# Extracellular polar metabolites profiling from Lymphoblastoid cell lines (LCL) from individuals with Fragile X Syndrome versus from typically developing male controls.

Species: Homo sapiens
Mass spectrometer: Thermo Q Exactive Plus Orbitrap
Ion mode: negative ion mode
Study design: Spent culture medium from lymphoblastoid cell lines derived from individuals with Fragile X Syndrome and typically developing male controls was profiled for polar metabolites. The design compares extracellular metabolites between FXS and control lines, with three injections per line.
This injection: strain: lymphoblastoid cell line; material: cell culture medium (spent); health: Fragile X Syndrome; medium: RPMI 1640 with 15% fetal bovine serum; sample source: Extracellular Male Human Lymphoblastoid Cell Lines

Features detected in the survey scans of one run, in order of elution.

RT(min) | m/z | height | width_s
12.18 | 146.045 | 1.4e5 | 9
12.18 | 131.089 | 6.8e4 | 50
12.18 | 178.050 | 4.6e4 | 23
12.20 | 135.894 | 3.6e5 | 4
12.20 | 96.959 | 2.2e5 | 7
12.20 | 145.061 | 1.8e5 | 7
12.20 | 129.037 | 1.2e5 | 7
12.20 | 181.071 | 7.2e4 | 10
12.20 | 133.013 | 6.7e4 | 7
12.23 | 162.959 | 1.5e5 | 70
12.23 | 158.943 | 9.8e4 | 56
12.25 | 96.976 | 1.3e5 | 86
12.27 | 74.992 | 8.8e4 | 41
12.27 | 224.915 | 7.3e4 | 47
12.33 | 323.146 | 5.5e4 | 18
12.35 | 485.199 | 4.3e4 | 16
12.42 | 91.029 | 3.9e5 | 4
12.45 | 88.039 | 2.5e5 | 34
12.47 | 135.030 | 6.2e4 | 18
12.47 | 172.051 | 5.7e4 | 16
12.49 | 143.107 | 2.9e5 | 20
12.52 | 146.965 | 3.7e5 | 47
12.52 | 272.883 | 1.1e5 | 73
12.54 | 155.035 | 8.8e4 | 12
12.54 | 89.013 | 7.5e4 | 19
12.54 | 107.036 | 6.2e4 | 16
12.54 | 227.105 | 6.0e4 | 3
12.54 | 148.062 | 5.9e4 | 22
12.54 | 207.088 | 4.8e4 | 10
12.54 | 215.093 | 4.7e4 | 16
12.54 | 96.983 | 4.5e4 | 191
12.59 | 131.081 | 4.0e5 | 6
12.59 | 265.057 | 1.1e5 | 19
12.59 | 115.919 | 5.8e4 | 29
12.59 | 287.039 | 4.9e4 | 19
12.62 | 185.090 | 9.6e4 | 19
12.62 | 100.932 | 4.9e4 | 19
12.64 | 95.979 | 2.3e5 | 86
12.64 | 230.075 | 1.5e5 | 22
12.64 | 313.186 | 1.3e5 | 18
12.64 | 146.054 | 7.9e4 | 6
12.64 | 117.020 | 7.1e4 | 6
12.64 | 132.019 | 7.0e4 | 19
12.64 | 122.966 | 6.4e4 | 82
12.64 | 126.030 | 5.3e4 | 22
12.64 | 218.068 | 4.6e4 | 16
12.64 | 149.035 | 4.6e4 | 20
12.64 | 190.061 | 4.5e4 | 6
12.66 | 146.100 | 2.6e5 | 22
12.66 | 110.999 | 4.5e4 | 141
12.66 | 203.088 | 4.4e4 | 17
12.79 | 90.922 | 6.1e4 | 90
12.79 | 190.061 | 4.8e4 | 9
12.79 | 220.083 | 4.5e4 | 15
12.81 | 237.089 | 6.3e4 | 9
12.81 | 132.038 | 5.3e4 | 15
12.81 | 180.077 | 5.1e4 | 22
12.81 | 155.045 | 4.5e4 | 23
12.81 | 82.953 | 4.3e4 | 57
12.83 | 82.028 | 4.0e5 | 80
12.83 | 78.958 | 3.6e5 | 20
12.83 | 82.040 | 2.7e5 | 118
12.83 | 108.019 | 2.7e5 | 13
12.83 | 177.077 | 1.8e5 | 16
12.83 | 94.003 | 1.1e5 | 10
12.83 | 150.030 | 1.1e5 | 15
12.83 | 211.073 | 6.3e4 | 19
12.83 | 98.035 | 5.8e4 | 25
12.83 | 141.029 | 4.6e4 | 12
12.83 | 219.088 | 4.4e4 | 10
12.83 | 188.093 | 4.3e4 | 17
12.86 | 107.024 | 3.3e5 | 13
12.86 | 150.066 | 2.5e5 | 16
12.86 | 93.008 | 2.5e5 | 17
12.86 | 149.046 | 2.4e5 | 15
12.86 | 172.062 | 2.2e5 | 20
12.86 | 146.035 | 2.1e5 | 16
12.86 | 119.024 | 1.8e5 | 17
12.86 | 160.051 | 1.8e5 | 20
12.86 | 173.046 | 1.6e5 | 17
12.86 | 146.071 | 1.6e5 | 17
12.86 | 216.088 | 1.6e5 | 17
12.86 | 164.046 | 1.6e5 | 13
12.86 | 116.024 | 1.5e5 | 17
12.86 | 190.073 | 1.5e5 | 16
12.86 | 214.073 | 1.5e5 | 19
12.86 | 184.062 | 1.5e5 | 17
12.86 | 201.077 | 1.4e5 | 17
12.86 | 117.020 | 1.3e5 | 10
12.86 | 147.030 | 1.3e5 | 12
12.86 | 158.046 | 1.3e5 | 19
12.86 | 120.019 | 1.2e5 | 15
12.86 | 139.050 | 1.2e5 | 16
12.86 | 160.062 | 1.2e5 | 13
12.86 | 188.057 | 1.1e5 | 16
12.86 | 228.089 | 1.1e5 | 16
12.86 | 174.066 | 1.1e5 | 17
12.86 | 191.057 | 1.1e5 | 15
12.86 | 135.030 | 1.1e5 | 15
12.86 | 213.089 | 9.5e4 | 19
12.86 | 200.057 | 8.9e4 | 20
12.86 | 140.045 | 8.9e4 | 15
12.86 | 162.077 | 8.6e4 | 15
12.86 | 156.056 | 8.5e4 | 13
12.86 | 193.072 | 8.3e4 | 17
12.86 | 161.082 | 8.1e4 | 20
12.86 | 132.019 | 8.0e4 | 15
12.86 | 133.059 | 8.0e4 | 16
12.86 | 199.062 | 8.0e4 | 16
12.86 | 162.030 | 7.7e4 | 15
12.86 | 174.078 | 7.5e4 | 16
12.86 | 226.073 | 7.4e4 | 9
12.86 | 172.051 | 7.1e4 | 17
12.86 | 191.093 | 7.0e4 | 16
12.86 | 203.057 | 7.0e4 | 19
12.86 | 176.046 | 6.9e4 | 15
12.86 | 169.051 | 6.9e4 | 16
12.86 | 137.046 | 6.8e4 | 12
12.86 | 241.084 | 6.7e4 | 12
12.86 | 142.040 | 6.7e4 | 15
12.86 | 76.003 | 6.6e4 | 12
12.86 | 155.035 | 6.6e4 | 17
12.86 | 229.084 | 6.6e4 | 7
12.86 | 158.035 | 6.6e4 | 19
12.86 | 203.093 | 6.5e4 | 17
12.86 | 199.073 | 6.5e4 | 17
12.86 | 232.084 | 6.5e4 | 10
12.86 | 230.104 | 6.4e4 | 13
12.86 | 176.057 | 6.4e4 | 16
12.86 | 89.013 | 6.3e4 | 16
12.86 | 151.061 | 6.3e4 | 13
12.86 | 165.077 | 6.2e4 | 16
12.86 | 149.035 | 6.2e4 | 13
12.86 | 146.054 | 6.1e4 | 17
12.86 | 118.003 | 5.9e4 | 13
12.86 | 185.046 | 5.9e4 | 17
12.86 | 158.071 | 5.8e4 | 29
12.86 | 182.046 | 5.4e4 | 20
12.86 | 217.072 | 5.3e4 | 16
12.86 | 153.029 | 5.1e4 | 13
12.86 | 176.082 | 5.1e4 | 19
12.86 | 123.030 | 5.0e4 | 7
12.86 | 230.068 | 5.0e4 | 7
12.86 | 143.035 | 5.0e4 | 17
12.86 | 207.088 | 5.0e4 | 10
12.86 | 212.057 | 5.0e4 | 16
12.86 | 79.029 | 4.9e4 | 10
12.86 | 197.082 | 4.8e4 | 13
12.86 | 170.046 | 4.8e4 | 19
12.86 | 189.041 | 4.8e4 | 9
12.86 | 218.068 | 4.7e4 | 15
12.86 | 108.032 | 4.7e4 | 6
12.86 | 119.035 | 4.6e4 | 9
12.86 | 187.073 | 4.5e4 | 12
12.86 | 174.041 | 4.5e4 | 10
12.86 | 164.065 | 4.5e4 | 10
12.86 | 181.051 | 4.4e4 | 6
12.89 | 315.045 | 5.6e4 | 10
12.91 | 301.051 | 6.7e4 | 12
12.98 | 121.028 | 3.4e5 | 358
12.98 | 96.976 | 1.5e5 | 39
13.00 | 131.088 | 5.5e4 | 12
13.05 | 445.193 | 4.9e4 | 22
13.05 | 115.919 | 4.4e4 | 17
13.05 | 164.115 | 4.3e4 | 157
13.08 | 173.110 | 1.3e5 | 20
13.08 | 175.107 | 7.8e4 | 19
13.08 | 293.063 | 1.5e5 | 36
13.10 | 347.216 | 3.9e5 | 15
13.10 | 174.101 | 2.9e5 | 20
13.10 | 150.066 | 1.9e5 | 6
13.10 | 584.324 | 1.2e5 | 14
13.10 | 273.030 | 9.9e4 | 20
13.10 | 135.030 | 6.2e4 | 7
13.10 | 169.051 | 6.1e4 | 7
13.10 | 146.054 | 6.0e4 | 4
13.10 | 142.040 | 6.0e4 | 4
13.10 | 162.077 | 5.3e4 | 4
13.10 | 565.293 | 1.6e5 | 20
13.12 | 178.059 | 2.4e5 | 33
13.12 | 695.440 | 1.8e5 | 12
13.12 | 236.100 | 6.6e4 | 17
13.12 | 271.081 | 6.5e4 | 27
13.13 | 370.202 | 1.4e5 | 22
13.15 | 132.085 | 3.1e5 | 20
13.15 | 129.091 | 1.9e5 | 14
13.15 | 619.305 | 6.5e4 | 19
13.20 | 150.066 | 1.3e5 | 6
13.22 | 391.180 | 1.3e5 | 30
13.22 | 154.946 | 6.8e4 | 42
13.27 | 143.107 | 3.1e5 | 62
13.27 | 229.084 | 6.1e4 | 3
13.27 | 489.157 | 5.8e4 | 30
13.27 | 155.035 | 5.8e4 | 13
13.27 | 213.084 | 4.4e4 | 35
13.27 | 177.041 | 4.4e4 | 15
13.27 | 223.073 | 4.3e4 | 4
13.34 | 136.050 | 3.7e5 | 7
13.34 | 158.035 | 8.0e4 | 15
13.34 | 212.093 | 7.5e4 | 15
